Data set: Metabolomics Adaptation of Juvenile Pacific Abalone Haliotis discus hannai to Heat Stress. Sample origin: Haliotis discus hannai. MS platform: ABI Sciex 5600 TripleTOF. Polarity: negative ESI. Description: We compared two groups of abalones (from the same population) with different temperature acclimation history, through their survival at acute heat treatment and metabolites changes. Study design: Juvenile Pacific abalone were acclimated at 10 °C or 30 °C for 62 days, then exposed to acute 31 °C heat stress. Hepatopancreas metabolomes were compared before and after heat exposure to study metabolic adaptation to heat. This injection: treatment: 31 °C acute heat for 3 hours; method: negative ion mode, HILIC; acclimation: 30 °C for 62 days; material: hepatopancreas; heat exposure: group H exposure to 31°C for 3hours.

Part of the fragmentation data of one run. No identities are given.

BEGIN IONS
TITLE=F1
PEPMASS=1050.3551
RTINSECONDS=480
827.2570 100
830.2911 100
930.2933 50
987.3171 50
990.3220 50
1006.3467 50
1023.2686 50
1032.3468 50
61.9887 43
212.0484 43
227.1060 43
345.1426 43
406.0728 43
485.1688 43
503.1873 43
587.1808 43
611.2285 43
628.0930 43
END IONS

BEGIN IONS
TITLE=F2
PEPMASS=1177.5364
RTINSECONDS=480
1050.3319 100
1137.3016 50
124.0130 43
474.1537 43
527.1108 43
812.2051 43
828.2637 43
856.2529 43
884.3644 43
911.2917 43
967.7083 43
973.5839 43
997.2507 43
1027.2554 43
1051.3159 43
1059.9454 43
1060.4900 43
1067.3702 43
END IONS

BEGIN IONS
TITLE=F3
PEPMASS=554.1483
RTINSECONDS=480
249.0615 100
272.0784 100
510.3241 100
89.0259 86
127.0328 86
171.0771 86
188.0582 86
195.0796 86
197.0611 86
224.9848 86
260.1537 86
260.8864 86
286.0620 86
330.0463 86
336.1376 86
371.0724 86
379.9827 86
384.1194 86
END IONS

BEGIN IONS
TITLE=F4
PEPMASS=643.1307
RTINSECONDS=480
175.0257 100
643.1254 75
580.3798 50
61.9887 25
157.0122 25
333.0401 25
393.0532 25
467.0445 25
569.1105 25
625.0818 25
78.9202 21
87.0087 21
96.9585 21
113.0282 21
128.0326 21
155.0585 21
165.0417 21
167.0390 21
END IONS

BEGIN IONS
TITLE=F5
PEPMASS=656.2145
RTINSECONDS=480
306.0832 100
566.1373 100
141.0145 50
175.0239 50
304.0190 50
457.0670 50
531.0609 50
593.2750 50
596.3767 50
638.0712 50
650.1724 50
464.1093 43
472.0995 43
497.1812 43
498.1938 43
498.3004 43
513.2552 43
514.0165 43
END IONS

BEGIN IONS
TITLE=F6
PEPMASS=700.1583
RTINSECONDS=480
175.0239 100
351.0629 100
625.0853 100
641.0885 100
87.0100 50
333.0452 50
449.0418 50
467.0475 50
509.0931 50
524.0662 50
525.0801 50
637.3330 50
640.1672 50
643.0719 50
656.1847 50
682.2383 50
127.0471 43
131.0331 43
END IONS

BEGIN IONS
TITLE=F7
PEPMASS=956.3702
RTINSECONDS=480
61.9876 100
364.1156 100
896.2982 100
938.2828 100
141.0111 50
700.2684 50
707.2136 50
850.1982 50
894.1496 50
894.3260 50
912.2465 50
916.2152 50
96.9572 43
119.0435 43
835.5799 43
835.9740 43
836.1243 43
841.7496 43
END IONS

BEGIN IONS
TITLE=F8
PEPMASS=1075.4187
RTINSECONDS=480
956.3277 100
987.3038 50
1057.3254 50
44.0560 43
654.2638 43
665.1862 43
678.2615 43
690.2526 43
764.0558 43
973.1630 43
973.4041 43
987.8691 43
988.6113 43
990.7112 43
991.1050 43
992.3353 43
992.8311 43
996.3456 43
END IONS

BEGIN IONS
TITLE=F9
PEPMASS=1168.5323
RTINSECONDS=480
1075.3508 100
49.0665 43
61.9168 43
88.9211 43
154.0539 43
272.1827 43
279.0816 43
652.2847 43
670.1281 43
743.2620 43
776.1490 43
871.2783 43
901.7042 43
967.7870 43
987.0919 43
989.3096 43
989.7428 43
991.4147 43
END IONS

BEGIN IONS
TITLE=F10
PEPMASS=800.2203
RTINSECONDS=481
626.0971 100
675.1536 100
738.1746 100
782.0950 100
61.9887 86
182.0100 86
193.0161 86
232.9199 86
271.1287 86
282.0260 86
304.0114 86
315.1326 86
323.0928 86
333.0424 86
336.0755 86
447.1940 86
498.2530 86
700.7290 86
END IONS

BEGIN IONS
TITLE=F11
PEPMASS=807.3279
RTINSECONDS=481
142.0542 100
655.2342 100
661.1686 100
705.7488 100
706.2305 100
87.0113 50
247.0670 50
272.0736 50
426.2243 50
585.1389 50
627.1771 50
633.1106 50
655.7199 50
687.1799 50
707.2318 50
747.1706 50
763.1737 50
767.1426 50
END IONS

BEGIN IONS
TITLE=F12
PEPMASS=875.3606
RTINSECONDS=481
179.0569 100
364.1234 75
202.0716 50
173.1122 25
247.0759 25
273.0225 25
325.1193 25
346.1116 25
505.1495 25
690.2484 25
701.1011 25
705.7451 25
815.1469 25
845.3325 25
736.9495 21
744.0853 21
757.2106 21
765.2793 21
END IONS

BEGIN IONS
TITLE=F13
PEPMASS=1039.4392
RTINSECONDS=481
690.2446 100
364.1154 67
875.3141 67
952.3069 67
247.0803 33
794.2346 33
836.3106 33
875.2102 33
919.2584 33
925.7932 33
959.5978 33
994.9968 33
1012.9457 33
1027.2681 33
1033.3622 33
915.1343 29
919.1135 29
922.2391 29
END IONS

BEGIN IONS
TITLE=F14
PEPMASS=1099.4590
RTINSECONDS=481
875.3183 100
690.2225 80
364.1234 60
776.3011 60
1039.3429 60
325.1092 40
836.2822 40
179.0531 20
674.2447 20
729.2369 20
925.1092 20
945.9167 20
1003.2678 20
1039.1436 20
1047.3546 20
1072.7754 20
1081.3075 20
988.3499 17
END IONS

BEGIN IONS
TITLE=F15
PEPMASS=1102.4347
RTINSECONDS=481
690.2262 100
364.1154 33
741.7871 33
875.3183 33
876.2665 33
981.1485 33
1041.2375 33
1042.2943 33
1042.4214 33
1048.9152 33
1075.5989 33
1080.4066 33
1084.2578 33
1093.3185 33
992.9986 29
993.1492 29
1003.1788 29
1003.2990 29
END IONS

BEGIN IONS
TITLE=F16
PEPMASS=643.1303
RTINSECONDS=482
175.0256 100
351.0468 75
283.0394 50
291.0341 50
72.9898 25
141.0110 25
157.0121 25
159.0065 25
255.0135 25
273.0225 25
333.0398 25
338.0492 25
393.0752 25
509.0800 25
569.0832 25
580.3590 25
625.0602 25
87.0126 21
END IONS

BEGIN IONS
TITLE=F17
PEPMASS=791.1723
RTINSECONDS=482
791.1682 100
319.1191 50
339.1974 50
446.0803 50
666.1102 50
451.0538 25
458.0316 25
481.0850 25
499.0658 25
567.1070 25
643.1997 25
671.1102 25
693.0905 25
733.6495 25
751.1362 25
760.2454 25
773.1172 25
773.2696 25
END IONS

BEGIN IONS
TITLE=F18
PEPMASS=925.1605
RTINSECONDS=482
800.0988 100
865.3311 100
916.3166 100
173.1029 50
255.0898 50
369.1849 50
458.0527 50
691.0239 50
745.0402 50
782.0989 50
791.2828 50
791.9905 50
804.8720 50
805.1591 50
829.1813 50
837.2578 50
865.0624 50
879.2142 50
END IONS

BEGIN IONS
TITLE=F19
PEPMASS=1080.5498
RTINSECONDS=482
919.8209 100
925.3400 100
1062.4441 100
807.6093 50
906.2117 50
907.3500 50
925.1092 50
993.3087 50
1020.2851 50
1040.2809 50
1072.2002 50
1075.5066 50
953.3480 43
954.4114 43
957.3311 43
957.5703 43
959.0363 43
960.1594 43
END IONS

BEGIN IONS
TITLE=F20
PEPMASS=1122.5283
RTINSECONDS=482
1003.4326 100
1080.5082 100
61.9876 50
691.5522 50
948.2349 50
959.4498 50
986.6011 50
1032.6666 50
1035.2017 50
1062.3708 50
1063.3788 50
1064.3688 50
1078.4905 50
1080.2958 50
1104.4009 50
112.1543 43
142.0459 43
242.0805 43
END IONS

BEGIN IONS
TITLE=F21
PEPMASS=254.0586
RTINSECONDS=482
97.0181 100
109.0333 100
125.0120 100
END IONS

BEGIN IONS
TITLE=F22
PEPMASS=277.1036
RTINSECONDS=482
178.0600 100
61.9888 33
196.9685 33
258.9155 33
59.0147 29
78.9576 29
86.0219 29
102.0552 29
113.0581 29
125.0937 29
126.0496 29
129.0571 29
131.0379 29
133.0646 29
143.1133 29
145.0480 29
162.0638 29
192.9949 29
END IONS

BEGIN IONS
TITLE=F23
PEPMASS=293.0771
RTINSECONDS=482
221.1565 100
61.9876 46
220.1462 46
232.9266 46
236.1095 46
96.9683 31
214.9169 31
257.1502 31
83.0515 15
127.0360 15
130.0937 15
192.1037 15
205.0875 15
59.0147 13
71.0164 13
72.0146 13
74.0345 13
76.9674 13
END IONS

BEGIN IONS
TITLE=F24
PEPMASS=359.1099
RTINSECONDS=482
59.0147 100
131.0814 100
258.9222 100
83.0502 50
100.9481 50
178.0656 50
216.9924 50
279.1451 50
280.8994 50
297.1461 50
68.9987 43
96.0488 43
102.0552 43
112.0369 43
117.0480 43
124.0741 43
126.0527 43
127.0804 43
END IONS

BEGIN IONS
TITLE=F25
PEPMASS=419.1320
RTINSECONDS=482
61.9876 100
356.2269 100
173.1068 60
338.2047 40
113.0178 20
141.0212 20
153.0735 20
211.1429 20
255.1080 20
357.2090 20
89.0206 17
103.9951 17
109.0347 17
114.9999 17
131.0814 17
161.0029 17
175.1076 17
194.9305 17
END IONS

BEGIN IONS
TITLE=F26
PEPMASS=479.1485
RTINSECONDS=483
87.0074 100
145.0988 100
201.0284 100
303.1352 100
72.9887 50
175.0295 50
215.0921 50
241.1087 50
255.1080 50
315.1030 50
356.2110 50
119.0113 43
125.9975 43
134.9908 43
141.0128 43
155.0550 43
173.0994 43
177.0282 43
END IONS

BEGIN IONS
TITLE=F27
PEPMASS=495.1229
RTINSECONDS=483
217.0110 100
255.0923 100
271.0804 50
331.1119 50
430.9466 50
61.9888 43
71.0081 43
73.0331 43
87.0048 43
124.0100 43
145.0937 43
154.0592 43
173.1013 43
175.0872 43
179.1060 43
184.9799 43
198.0310 43
223.0687 43
END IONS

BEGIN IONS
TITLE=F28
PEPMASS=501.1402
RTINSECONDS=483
423.3256 100
173.1050 50
255.1103 50
327.2237 50
421.3214 50
483.2271 50
59.0179 43
87.0048 43
99.0048 43
115.0482 43
119.0343 43
131.0363 43
141.0212 43
154.9938 43
157.0052 43
159.0067 43
179.0684 43
183.0906 43
END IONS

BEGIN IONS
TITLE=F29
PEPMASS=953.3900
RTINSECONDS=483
779.1002 100
944.7124 100
124.9963 86
173.1068 86
322.1164 86
336.9369 86
369.1908 86
416.1509 86
421.2752 86
439.3246 86
613.2733 86
696.3249 86
697.2189 86
731.2277 86
749.5704 86
757.9542 86
776.1963 86
778.7629 86
END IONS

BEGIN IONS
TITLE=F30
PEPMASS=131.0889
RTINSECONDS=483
68.9999 100
131.0862 100
END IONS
